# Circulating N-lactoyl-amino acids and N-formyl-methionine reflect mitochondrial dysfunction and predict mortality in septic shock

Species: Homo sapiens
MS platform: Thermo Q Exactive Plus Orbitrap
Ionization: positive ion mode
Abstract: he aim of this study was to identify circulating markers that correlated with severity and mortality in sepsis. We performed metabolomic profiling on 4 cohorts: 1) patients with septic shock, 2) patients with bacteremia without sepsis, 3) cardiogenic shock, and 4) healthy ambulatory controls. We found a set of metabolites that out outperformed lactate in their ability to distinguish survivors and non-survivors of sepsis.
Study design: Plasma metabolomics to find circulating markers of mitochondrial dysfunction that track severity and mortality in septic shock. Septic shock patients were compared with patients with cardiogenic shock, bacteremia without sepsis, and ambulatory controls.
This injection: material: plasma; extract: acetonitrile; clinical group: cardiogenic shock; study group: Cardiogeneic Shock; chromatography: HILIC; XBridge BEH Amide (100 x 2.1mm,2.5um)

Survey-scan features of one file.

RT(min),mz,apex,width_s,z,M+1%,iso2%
1.41,149.095,7.6e5,4,-,-,-
1.45,110.060,8.4e5,6,-,-,-
1.45,93.070,5.8e5,5,-,-,-
1.45,118.086,4.1e5,8,-,-,-
1.45,83.085,3.7e5,6,-,-,-
1.45,141.091,2.4e5,8,-,-,-
1.45,111.080,2.0e5,7,-,-,-
1.45,152.070,1.9e5,23,-,-,-
1.45,269.211,9.7e4,5,-,-,-
1.45,171.102,7.8e4,8,-,-,-
1.47,581.239,7.2e5,5,-,-,-
1.47,172.133,5.9e5,8,-,-,-
1.47,142.123,5.8e5,7,-,-,-
1.47,854.568,4.0e5,5,1,50,-
1.47,118.065,3.7e5,6,-,-,-
1.47,155.107,2.8e5,7,-,-,-
1.47,123.117,2.6e5,7,-,-,-
1.47,191.164,2.3e5,5,-,-,-
1.47,183.101,2.2e5,6,-,-,-
1.47,178.035,1.8e5,5,-,-,-
1.47,128.107,1.5e5,11,-,-,-
1.47,98.983,1.3e5,5,-,-,-
1.47,169.122,1.2e5,8,-,-,-
1.49,856.584,4.9e5,5,-,-,-
1.49,858.598,4.8e5,5,1,63,-
1.49,816.589,3.9e5,5,-,-,-
1.49,860.615,2.6e5,6,-,-,-
1.49,868.653,1.9e5,7,-,-,-
1.49,131.107,1.6e5,6,-,-,-
1.49,158.060,1.5e5,37,-,-,-
1.49,279.159,1.0e5,7,-,-,-
1.49,92.037,4.8e4,8,-,-,-
1.50,89.952,8.8e5,6,-,-,-
1.50,820.583,5.9e5,6,1,58,-
1.50,363.216,5.6e5,7,-,-,-
1.50,88.288,4.5e5,6,-,-,-
1.50,750.543,3.9e5,8,1,57,-
1.50,840.620,3.6e5,7,-,-,-
1.50,136.021,3.5e5,9,-,-,-
1.50,325.248,3.3e5,7,-,-,-
1.50,848.652,3.3e5,6,-,-,-
1.50,251.185,2.8e5,6,-,-,-
1.50,92.843,2.6e5,6,-,-,-
1.50,92.507,2.5e5,5,-,-,-
1.50,862.631,2.3e5,7,-,-,-
1.50,764.557,2.2e5,5,-,-,-
1.50,92.955,1.8e5,7,-,-,-
1.50,776.559,1.8e5,5,-,-,-
1.50,876.682,1.6e5,8,-,-,-
1.50,774.543,1.6e5,5,-,-,-
1.50,155.143,1.6e5,9,-,-,-
1.50,71.072,1.3e5,16,-,-,-
1.50,227.164,1.3e5,5,-,-,-
1.50,213.160,6.4e4,5,-,-,-
1.52,86.726,3.4e5,6,-,-,-
1.52,778.537,3.4e5,6,1,59,-
1.52,752.558,3.3e5,8,1,56,-
1.52,195.639,2.4e5,6,-,-,-
1.52,748.526,2.1e5,8,-,-,-
1.52,85.508,1.2e5,6,-,-,-
1.52,84.505,1.0e5,12,-,-,-
1.54,770.566,6.8e5,7,1,65,-
1.54,764.522,5.7e5,6,1,50,-
1.54,84.060,5.0e5,7,-,-,-
1.54,137.071,4.9e5,13,-,-,-
1.54,90.289,3.4e5,8,-,-,-
1.54,298.143,3.2e5,6,-,-,-
1.54,724.526,3.1e5,8,1,45,-
1.54,84.171,2.2e5,6,-,-,-
1.54,850.667,2.1e5,9,1,56,-
1.54,90.400,1.8e5,8,-,-,-
1.54,842.635,1.6e5,13,-,-,-
1.54,140.011,1.2e5,15,-,-,-
1.54,790.539,1.1e5,6,-,-,-
1.54,878.697,9.7e4,11,-,-,-
1.54,166.026,8.3e4,13,-,-,-
1.56,98.984,7.6e5,7,-,-,-
1.56,135.101,4.9e5,8,-,-,-
1.56,766.537,4.1e5,7,1,58,-
1.56,189.639,3.9e5,8,2,26,-
1.56,191.081,2.8e5,7,-,-,-
1.56,111.117,2.1e5,6,-,-,-
1.56,749.533,1.7e5,6,-,-,-
1.56,189.890,1.6e5,7,-,-,-
1.56,178.086,1.4e5,5,-,-,-
1.56,85.841,1.3e5,7,-,-,-
1.56,728.521,1.2e5,6,-,-,-
1.58,175.086,7.1e5,11,1,15,-
1.58,740.523,5.9e5,6,1,43,-
1.58,704.522,4.5e5,6,1,54,-
1.58,193.143,4.3e5,5,-,-,-
1.58,742.537,3.6e5,7,-,-,-
1.58,81.393,3.2e5,7,-,-,-
1.58,718.573,3.0e5,6,1,60,-
1.58,84.730,2.8e5,7,-,-,-
1.58,431.315,2.3e5,5,-,-,-
1.58,300.134,2.1e5,9,-,-,-
1.58,157.076,1.8e5,8,-,-,-
1.58,81.504,1.5e5,6,-,-,-
1.58,796.524,1.4e5,9,-,-,-
1.58,169.133,1.4e5,6,-,-,-
1.58,759.263,1.3e5,7,-,-,-
1.58,246.152,7.5e4,5,-,-,-
1.60,130.065,8.9e5,8,-,-,-
1.60,706.537,8.8e5,6,1,40,-
1.60,196.084,5.6e5,5,-,-,-
1.60,326.378,5.4e5,5,-,-,-
1.60,716.523,4.7e5,5,1,58,-
1.60,159.101,4.2e5,6,-,-,-
1.60,153.127,3.0e5,6,-,-,-
1.60,203.081,2.7e5,6,-,-,-
1.60,194.139,2.4e5,5,-,-,-
1.60,718.536,2.3e5,6,-,-,-
1.60,90.091,2.2e5,20,-,-,-
1.60,678.505,2.1e5,4,-,-,-
1.60,720.552,1.6e5,6,-,-,-
1.60,720.587,1.5e5,6,-,-,-
1.60,81.617,1.1e5,6,-,-,-
1.62,428.374,8.0e5,5,-,-,-
1.62,673.527,7.2e5,5,1,46,-
1.62,398.326,6.7e5,5,1,30,-
1.62,904.589,6.5e5,5,1,49,29
1.62,757.621,6.4e5,6,-,-,-
1.62,382.131,6.3e5,5,-,-,-
1.62,727.573,6.1e5,5,1,47,-
1.62,627.534,5.9e5,5,1,37,-
1.62,304.300,5.0e5,4,-,-,-
1.62,199.108,5.0e5,5,-,-,-
1.62,816.620,4.9e5,11,1,61,-
1.62,809.648,4.3e5,5,-,-,-
1.62,774.563,3.8e5,6,1,54,-
1.62,230.248,3.6e5,5,-,-,-
1.62,197.128,3.6e5,7,-,-,-
1.62,256.300,3.5e5,5,-,-,-
1.62,78.285,2.4e5,4,-,-,-
1.62,776.579,2.4e5,4,-,-,-
1.62,78.061,2.3e5,5,-,-,-
1.62,105.037,2.1e5,8,-,-,-
1.62,540.498,2.0e5,5,-,-,-
1.62,155.118,2.0e5,5,-,-,-
1.62,143.107,1.9e5,5,-,-,-
1.62,167.106,1.6e5,5,-,-,-
1.62,538.483,1.6e5,5,-,-,-
1.62,368.425,1.5e5,5,-,-,-
1.62,75.059,1.3e5,5,-,-,-
1.62,104.105,1.3e5,12,-,-,-
1.62,888.566,1.3e5,5,-,-,-
1.62,156.102,1.2e5,9,-,-,-
1.62,81.064,1.1e5,5,-,-,-
1.62,139.086,9.5e4,12,-,-,-
1.62,168.102,7.1e4,19,-,-,-
1.62,112.076,5.3e4,6,-,-,-
1.64,521.238,7.9e5,6,1,41,-
1.64,212.082,6.6e5,6,-,-,-
1.64,813.680,6.2e5,6,1,43,-
1.64,552.402,5.1e5,5,-,-,-
1.64,372.310,4.8e5,6,-,-,-
1.64,345.206,3.2e5,6,-,-,-
1.64,506.360,2.5e5,8,-,-,-
1.64,538.264,2.4e5,5,-,-,-
1.64,592.469,2.1e5,5,-,-,-
1.64,221.092,1.8e5,7,-,-,-
1.64,799.667,1.5e5,15,-,-,-
1.64,158.117,1.2e5,13,-,-,-
1.64,566.453,8.6e4,5,-,-,-
1.66,550.386,8.8e5,6,1,25,-
1.66,548.370,6.3e5,6,-,-,-
1.66,572.370,5.2e5,5,-,-,-
1.66,86.096,4.3e5,13,-,-,-
1.66,285.123,3.3e5,21,-,-,-
1.66,179.128,3.1e5,15,-,-,-
1.66,538.386,2.4e5,7,-,-,-
1.66,74.060,2.2e5,20,-,-,-
1.66,844.653,1.6e5,13,1,80,-
1.66,128.107,9.5e4,22,-,-,-
1.66,122.060,7.2e4,13,-,-,-
1.66,144.982,6.2e4,25,-,-,-
1.68,368.279,8.7e5,5,1,19,-
1.68,98.984,6.6e5,11,-,-,-
1.68,582.423,3.9e5,5,1,30,-
1.68,580.409,3.2e5,8,-,-,-
1.68,566.321,2.4e5,7,-,-,-
1.68,358.295,2.2e5,5,-,-,-
1.68,313.143,2.2e5,148,-,-,-
1.68,125.071,1.9e5,25,-,-,-
1.68,185.076,1.7e5,16,-,-,-
1.68,560.311,1.4e5,7,-,-,-
1.68,536.371,1.4e5,6,-,-,-
1.68,602.391,1.2e5,7,-,-,-
1.68,116.107,9.4e4,50,-,-,-
1.70,356.279,4.7e5,6,-,-,-
1.70,528.309,2.5e5,5,-,-,-
1.70,166.063,1.0e5,6,-,-,-
1.72,542.322,9.0e5,7,1,39,-
1.72,344.279,9.0e5,6,1,22,-
1.72,508.340,4.7e5,6,1,31,-
1.72,124.083,3.9e5,5,-,-,-
1.72,130.083,1.2e5,6,-,-,-
1.72,124.334,1.0e5,6,-,-,-
1.74,104.107,8.2e5,6,-,-,-
1.74,578.391,4.2e5,8,1,49,-
1.74,478.329,3.0e5,7,1,50,-
1.74,416.315,2.9e5,6,-,-,-
1.74,504.309,2.3e5,5,-,-,-
1.74,989.655,2.2e5,5,1,46,-
1.74,780.455,2.1e5,6,-,-,-
1.74,535.299,1.8e5,6,-,-,-
1.74,279.159,6.3e4,37,-,-,-
1.74,369.351,4.9e4,16,-,-,-
1.76,102.091,4.3e5,42,-,-,-
1.76,87.510,1.3e5,10,-,-,-
1.76,496.420,1.0e5,6,-,-,-
1.76,314.147,5.7e4,25,-,-,-
1.78,184.060,1.8e5,13,-,-,-
1.78,330.264,1.4e5,7,-,-,-
1.78,809.649,1.4e5,4,-,-,-
1.78,84.619,1.2e5,8,-,-,-
1.78,500.275,1.2e5,7,-,-,-
1.78,476.276,1.1e5,7,-,-,-
1.78,141.102,9.6e4,14,-,-,-
1.78,490.290,6.6e4,7,-,-,-
1.78,214.089,5.1e4,46,-,-,-
1.80,195.113,3.2e5,10,-,-,-
1.80,872.769,1.5e5,24,-,-,-
1.80,132.044,6.5e4,18,-,-,-
1.80,181.062,5.3e4,7,-,-,-
1.82,627.534,1.7e5,6,1,47,-
1.82,132.102,1.4e5,14,-,-,-
1.82,154.086,1.1e5,31,-,-,-
1.82,172.097,7.8e4,20,-,-,-
1.82,846.753,6.2e4,20,-,-,-
1.82,151.087,5.6e4,11,-,-,-
1.82,97.076,5.6e4,32,-,-,-
1.82,283.108,5.2e4,11,-,-,-
1.82,131.027,5.1e4,5,-,-,-
1.82,286.127,5.1e4,11,-,-,-
1.82,706.584,4.8e4,6,-,-,-
1.82,807.632,4.3e4,10,-,-,-
1.82,151.112,4.3e4,7,-,-,-
1.84,218.092,9.0e5,13,1,13,-
1.84,400.342,6.1e5,7,-,-,-
1.84,424.342,4.9e5,6,1,25,-
1.84,145.076,2.0e5,12,-,-,-
1.84,398.326,1.9e5,7,1,27,-
1.84,673.527,1.9e5,7,1,28,-
1.84,182.069,1.6e5,10,-,-,-
1.84,111.055,1.5e5,13,-,-,-
1.84,173.071,1.4e5,43,-,-,-
1.84,78.173,1.1e5,7,-,-,-
1.84,848.769,1.1e5,20,1,60,-
1.84,900.800,1.0e5,23,-,-,-
1.84,394.295,9.2e4,5,-,-,-
1.84,452.277,9.2e4,6,-,-,-
1.84,77.949,8.8e4,8,-,-,-
1.84,725.556,8.2e4,8,-,-,-
1.84,124.050,8.2e4,8,-,-,-
1.84,122.096,7.3e4,18,-,-,-
1.84,723.541,7.2e4,5,-,-,-
1.84,887.563,7.1e4,5,-,-,-
1.84,760.639,6.6e4,25,-,-,-
1.84,677.549,6.5e4,6,-,-,-
1.84,175.034,5.8e4,8,-,-,-
1.84,90.065,5.6e4,16,-,-,-
1.84,170.117,5.6e4,13,-,-,-
1.84,899.787,5.3e4,7,-,-,-
1.84,346.009,4.9e4,12,-,-,-
1.84,500.304,4.9e4,7,-,-,-
1.84,186.112,4.5e4,13,-,-,-
1.84,78.285,4.2e4,5,-,-,-
1.84,153.127,4.2e4,10,-,-,-
1.84,249.097,3.6e4,6,-,-,-
1.84,169.133,3.3e4,11,-,-,-
1.86,521.238,5.1e5,7,1,30,-
1.86,874.784,3.4e5,19,1,62,-
1.86,345.206,1.7e5,6,-,-,-
1.86,372.310,1.7e5,7,-,-,-
1.86,538.264,1.4e5,7,-,-,-
1.86,179.118,1.4e5,10,-,-,-
1.86,115.050,1.1e5,11,-,-,-
1.86,582.245,1.0e5,31,-,-,-
1.86,873.772,9.4e4,22,-,-,-
1.86,124.076,6.1e4,11,-,-,-
1.86,396.311,5.9e4,7,-,-,-
1.86,585.260,5.4e4,7,-,-,-
1.86,196.097,5.2e4,29,-,-,-
1.86,647.511,5.1e4,6,-,-,-
1.86,178.035,4.9e4,84,-,-,-
1.86,169.122,4.7e4,7,-,-,-
1.86,296.122,4.7e4,5,-,-,-
1.86,903.818,4.6e4,15,-,-,-
1.86,114.055,4.5e4,17,-,-,-
1.86,188.092,4.5e4,8,-,-,-
1.86,805.554,4.2e4,12,-,-,-
1.86,85.028,4.2e4,36,-,-,-
1.86,222.098,4.0e4,8,-,-,-
1.88,213.098,7.5e5,11,1,10,-
1.88,370.295,5.3e5,12,-,-,-
1.88,169.097,1.6e5,13,-,-,-
1.88,214.141,1.1e5,13,-,-,-
1.88,174.149,8.4e4,15,-,-,-
1.88,915.811,6.7e4,18,-,-,-
1.88,129.139,5.6e4,9,-,-,-
1.88,330.246,5.5e4,7,-,-,-
1.88,917.825,5.0e4,17,-,-,-
1.88,592.469,4.5e4,23,-,-,-
1.88,869.656,3.8e4,9,-,-,-
1.88,138.091,3.5e4,18,-,-,-
1.88,95.060,3.3e4,19,-,-,-
1.90,185.103,1.0e5,13,-,-,-
1.90,269.113,7.1e4,11,-,-,-
1.90,149.071,6.0e4,27,-,-,-
1.90,104.992,5.4e4,19,-,-,-
1.90,155.106,5.1e4,22,-,-,-
1.90,170.071,4.7e4,15,-,-,-
1.90,144.065,4.1e4,38,-,-,-
1.90,115.087,3.5e4,13,-,-,-
1.92,207.059,5.2e4,13,-,-,-
1.92,190.090,5.0e4,9,-,-,-
1.92,192.156,4.4e4,7,-,-,-
1.92,230.102,4.1e4,9,-,-,-
1.94,226.180,3.7e5,24,-,-,-
1.94,168.065,8.3e4,20,-,-,-
1.94,161.018,5.6e4,7,-,-,-
1.94,313.154,4.3e4,21,-,-,-
1.94,170.081,3.8e4,10,-,-,-
1.94,157.133,3.4e4,9,-,-,-
1.94,135.092,3.2e4,14,-,-,-
1.96,534.295,4.4e5,11,-,-,-
1.96,566.321,2.1e5,10,1,34,-
1.96,582.423,2.0e5,10,1,33,-
1.96,142.086,2.0e5,19,-,-,-
1.96,580.409,1.8e5,7,-,-,-
1.96,558.295,1.5e5,11,1,28,-
1.96,562.327,1.5e5,11,1,31,-
1.96,300.201,1.3e5,13,-,-,-
1.96,344.228,1.2e5,16,-,-,-
1.96,560.311,1.1e5,10,1,26,-
1.96,183.065,9.3e4,11,-,-,-
1.96,902.814,7.9e4,22,-,-,-
1.96,582.295,6.5e4,9,-,-,-
1.96,188.128,4.9e4,18,-,-,-
1.96,266.173,4.3e4,10,-,-,-
1.96,603.396,3.8e4,6,-,-,-
1.96,171.113,3.1e4,8,-,-,-
1.98,195.123,4.1e5,11,1,9,-
1.98,239.149,3.0e5,12,1,13,-
1.98,876.799,2.4e5,24,1,47,18
1.98,72.081,2.3e5,22,-,-,-
1.98,578.392,2.2e5,9,-,-,-
1.98,432.280,1.2e5,18,-,-,-
1.98,256.175,9.1e4,13,-,-,-
1.98,327.008,3.9e4,16,-,-,-
1.98,189.066,3.2e4,8,-,-,-
2.00,991.671,2.8e5,11,1,60,20
2.00,388.254,1.8e5,14,-,-,-
2.00,476.306,1.2e5,18,-,-,-
2.00,98.060,9.1e4,51,-,-,-
2.00,223.084,8.0e4,7,-,-,-
2.00,524.329,7.2e4,10,-,-,-
2.00,184.170,5.8e4,8,-,-,-
2.00,167.081,5.7e4,19,-,-,-
2.00,227.175,4.8e4,12,-,-,-
2.00,366.263,4.2e4,24,-,-,-
2.00,197.092,4.0e4,10,-,-,-
2.02,244.191,3.3e5,23,-,-,-
2.02,298.097,1.1e5,16,-,-,-
2.02,165.066,1.0e5,13,-,-,-
2.02,133.086,5.8e4,11,-,-,-
2.02,166.086,5.8e4,31,-,-,-
2.02,147.055,4.7e4,36,-,-,-
2.02,152.082,4.2e4,14,-,-,-
2.02,206.139,3.7e4,12,-,-,-
2.04,151.096,5.1e5,11,1,9,-
2.04,207.110,4.6e5,12,1,10,-
2.04,168.123,1.1e5,12,-,-,-
2.04,283.175,6.1e4,12,-,-,-
2.04,196.133,4.8e4,17,-,-,-
2.04,76.076,4.3e4,13,-,-,-
2.04,788.669,4.2e4,31,-,-,-
2.06,125.107,4.9e5,13,-,-,-
2.06,86.096,3.2e5,5,-,-,-
2.06,143.118,2.4e5,14,-,-,-
2.06,414.336,1.3e5,14,-,-,-
2.06,173.078,1.2e5,11,-,-,-
2.06,155.081,8.3e4,25,-,-,-
2.06,87.398,6.4e4,11,-,-,-
2.06,212.118,6.3e4,20,-,-,-
2.06,674.530,6.0e4,5,-,-,-
2.06,78.173,5.3e4,12,-,-,-
2.06,302.244,5.0e4,20,-,-,-
2.06,677.549,4.6e4,6,-,-,-
2.06,781.457,4.1e4,11,-,-,-
2.06,887.562,3.9e4,8,-,-,-
2.06,522.223,3.3e4,11,-,-,-
2.08,904.589,1.7e5,11,1,46,-
2.08,627.534,1.5e5,13,-,-,-
2.08,186.126,1.2e5,13,-,-,-
2.08,343.267,1.2e5,25,-,-,-
2.08,337.142,6.8e4,42,-,-,-
2.08,174.112,5.8e4,31,-,-,-
